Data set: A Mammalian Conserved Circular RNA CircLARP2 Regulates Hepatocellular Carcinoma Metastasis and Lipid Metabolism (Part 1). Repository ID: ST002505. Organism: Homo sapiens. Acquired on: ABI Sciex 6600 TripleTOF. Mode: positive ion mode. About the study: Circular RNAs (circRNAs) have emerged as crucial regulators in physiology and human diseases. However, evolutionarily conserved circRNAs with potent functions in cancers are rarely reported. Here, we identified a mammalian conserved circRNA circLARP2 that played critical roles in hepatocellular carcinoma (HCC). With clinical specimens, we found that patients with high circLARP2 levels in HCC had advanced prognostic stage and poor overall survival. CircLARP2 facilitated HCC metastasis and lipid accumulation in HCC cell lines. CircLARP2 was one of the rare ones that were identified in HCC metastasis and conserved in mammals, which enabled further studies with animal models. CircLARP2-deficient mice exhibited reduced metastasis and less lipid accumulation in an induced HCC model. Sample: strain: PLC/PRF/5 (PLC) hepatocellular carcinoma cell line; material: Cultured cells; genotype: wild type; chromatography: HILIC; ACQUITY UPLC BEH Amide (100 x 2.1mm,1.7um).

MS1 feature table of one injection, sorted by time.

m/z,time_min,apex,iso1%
257.2259,17.44,9.8e6,22
215.1791,17.44,9.6e6,-
229.1947,17.44,7.0e6,-
247.2416,17.44,6.3e6,-
653.5486,17.44,5.9e6,59
233.2259,17.44,5.7e6,-
201.1634,17.44,5.4e6,-
219.2102,17.44,4.8e6,-
815.7069,17.44,4.7e6,58
273.2571,17.44,4.6e6,-
313.2882,17.44,4.4e6,-
217.1947,17.44,4.2e6,-
614.5861,17.44,4.1e6,-
936.8132,17.44,3.7e6,-
621.4865,17.44,3.2e6,-
285.2570,17.44,2.8e6,-
245.2259,17.44,2.6e6,-
205.1947,17.44,2.4e6,-
327.3038,17.44,2.1e6,-
299.2727,17.44,2.0e6,-
732.5533,17.44,1.8e6,-
282.2785,17.44,1.6e6,-
271.2412,17.44,1.5e6,-
259.2415,17.45,7.8e6,-
287.2727,17.45,7.6e6,30
885.7282,17.45,7.2e6,47
843.7302,17.45,6.6e6,-
535.4720,17.45,4.6e6,-
1211.1390,17.45,4.3e6,90
587.5389,17.45,4.2e6,53
858.7028,17.45,2.9e6,-
1221.1309,17.45,2.7e6,-
561.5234,17.46,1.6e7,-
1242.1097,17.46,7.0e6,100
203.1791,17.46,5.1e6,-
261.2572,17.46,3.4e6,-
896.7628,17.46,3.0e6,-
1217.0960,17.46,2.4e6,-
786.5992,17.46,2.0e6,-
240.2681,17.46,1.7e6,-
274.2603,17.46,1.7e6,-
1268.1249,17.47,1.0e7,78
679.5645,17.47,6.8e6,52
367.3353,17.47,4.6e6,38
961.8279,17.47,4.2e6,43
235.2414,17.47,2.2e6,-
1008.8857,17.47,2.0e6,-
279.2313,17.47,1.8e6,-
255.2103,17.47,1.5e6,-
207.2102,17.47,1.4e6,-
1289.1864,17.48,1.5e7,88
615.5339,17.48,1.2e7,44
957.7865,17.48,1.1e7,54
832.7743,17.48,9.1e6,67
561.4869,17.48,5.1e6,36
1294.1407,17.48,5.0e6,124
675.5337,17.48,3.2e6,-
649.5898,17.48,2.6e6,-
868.8464,17.48,2.0e6,-
947.7424,17.48,1.6e6,-
587.5016,17.48,1.6e6,-
983.8025,17.49,6.3e6,70
932.7707,17.49,6.2e6,-
1017.9349,17.49,5.8e6,76
939.7732,17.49,4.0e6,75
860.8034,17.49,2.6e6,-
536.4747,17.49,1.9e6,-
697.5887,17.50,1.3e7,46
942.8436,17.50,1.2e7,53
919.7693,17.50,9.5e6,49
1315.2007,17.50,7.1e6,100
858.7895,17.50,5.7e6,-
1320.1569,17.50,3.6e6,-
818.7583,17.50,2.6e6,-
913.7600,17.51,2.0e7,64
609.5228,17.51,2.0e7,49
1004.8618,17.51,1.9e7,78
940.8301,17.51,1.7e7,78
891.7761,17.51,1.4e7,73
887.7444,17.51,9.1e6,-
589.5533,17.51,7.9e6,41
692.6332,17.51,6.8e6,-
635.5392,17.51,5.5e6,55
962.8514,17.51,4.1e6,-
1067.9423,17.51,3.9e6,87
559.5073,17.51,3.1e6,-
383.3303,17.51,3.0e6,-
968.8578,17.51,2.8e6,-
896.8068,17.51,2.8e6,-
1009.8192,17.51,2.2e6,-
870.7884,17.51,2.1e6,-
311.2362,17.51,1.9e6,-
391.2835,17.51,1.6e6,-
918.7957,17.51,1.6e6,-
897.7300,17.52,1.1e7,54
923.7439,17.52,9.7e6,52
865.7579,17.52,7.1e6,79
966.8449,17.52,3.7e6,78
625.5173,17.53,2.0e7,55
1740.5212,17.53,4.0e6,148
946.8763,17.54,1.9e7,76
632.5688,17.54,1.5e7,-
972.8948,17.54,9.9e6,75
599.5020,17.54,8.5e6,-
313.2730,17.54,5.8e6,-
885.7885,17.56,2.3e7,55
986.9067,17.56,1.4e7,67
339.2889,17.56,1.0e7,-
959.8784,17.56,5.5e6,-
820.7714,17.56,2.7e6,-
550.5258,17.56,2.3e6,-
1709.5525,17.57,2.0e7,90
1761.5811,17.57,9.4e6,129
1683.5378,17.57,9.0e6,119
833.7584,17.57,4.7e6,-
217.8310,17.57,3.8e6,-
521.4915,17.57,2.7e6,-
934.8729,17.58,1.1e7,69
921.8624,17.58,5.5e6,-
907.8411,17.60,1.6e7,-
265.2521,17.60,4.1e6,-
871.7150,17.64,5.9e6,-
894.7959,17.64,5.8e6,-
829.7237,17.64,4.7e6,-
215.1790,17.64,2.2e6,-
547.4711,17.64,2.2e6,-
806.7576,17.65,1.6e7,63
523.4714,17.65,1.6e7,-
611.5390,17.65,1.3e7,52
848.7672,17.65,6.7e6,-
243.2103,17.65,4.6e6,-
240.2681,17.65,3.9e6,-
924.7485,17.65,3.6e6,-
257.2258,17.65,3.1e6,-
259.2413,17.65,3.0e6,-
727.6376,17.65,2.9e6,-
651.5332,17.66,1.6e7,-
867.7748,17.66,7.1e6,75
922.8220,17.66,5.2e6,-
1292.2023,17.66,4.0e6,-
1005.8655,17.66,3.6e6,-
875.7890,17.66,3.5e6,-
654.6173,17.66,3.4e6,-
822.7520,17.66,2.9e6,-
287.2725,17.66,2.6e6,-
914.8898,17.66,2.2e6,-
282.2786,17.66,1.7e6,-
933.7870,17.67,1.8e7,48
959.8028,17.67,7.0e6,-
663.4526,17.67,5.2e6,-
837.7303,17.67,4.7e6,74
811.7128,17.67,4.2e6,-
585.5234,17.67,4.1e6,-
889.7592,17.67,3.7e6,-
863.7439,17.67,3.6e6,-
681.5782,17.67,3.2e6,-
685.5871,17.67,2.0e6,-
521.4558,17.67,1.6e6,-
775.6343,17.68,9.1e6,76
1081.9598,17.68,8.8e6,63
941.7897,17.68,5.6e6,65
889.8017,17.68,4.5e6,-
663.5696,17.68,2.5e6,-
655.5643,17.69,8.8e6,46
874.7841,17.69,6.3e6,-
960.8374,17.69,5.2e6,64
937.7610,17.69,4.8e6,57
915.7746,17.69,4.7e6,-
965.8692,17.69,4.4e6,-
920.8122,17.69,3.1e6,-
823.7546,17.69,2.6e6,-
732.5522,17.69,2.0e6,-
869.7546,17.70,2.2e7,-
637.5544,17.70,9.5e6,49
760.5838,17.70,4.2e6,-
645.5800,17.70,3.8e6,42
873.7931,17.70,3.6e6,-
677.5487,17.71,1.1e7,62
792.7500,17.71,9.3e6,39
974.9077,17.71,9.0e6,-
524.4748,17.71,6.3e6,-
924.8366,17.71,4.8e6,-
1000.9249,17.71,4.8e6,85
765.7312,17.71,3.6e6,-
899.8094,17.71,2.5e6,-
908.8096,17.72,1.5e7,73
782.7577,17.72,1.5e7,54
564.5069,17.72,9.0e6,-
911.7480,17.72,6.1e6,79
948.8882,17.72,5.2e6,51
1011.8325,17.72,2.4e6,-
522.3550,17.72,2.2e6,-
623.5023,17.73,1.2e7,41
643.5647,17.73,9.6e6,39
939.7746,17.73,5.1e6,58
885.7313,17.73,3.2e6,67
1686.5118,17.73,3.0e6,85
1682.5539,17.73,2.5e6,-
279.2314,17.73,1.6e6,-
888.8370,17.74,1.7e7,55
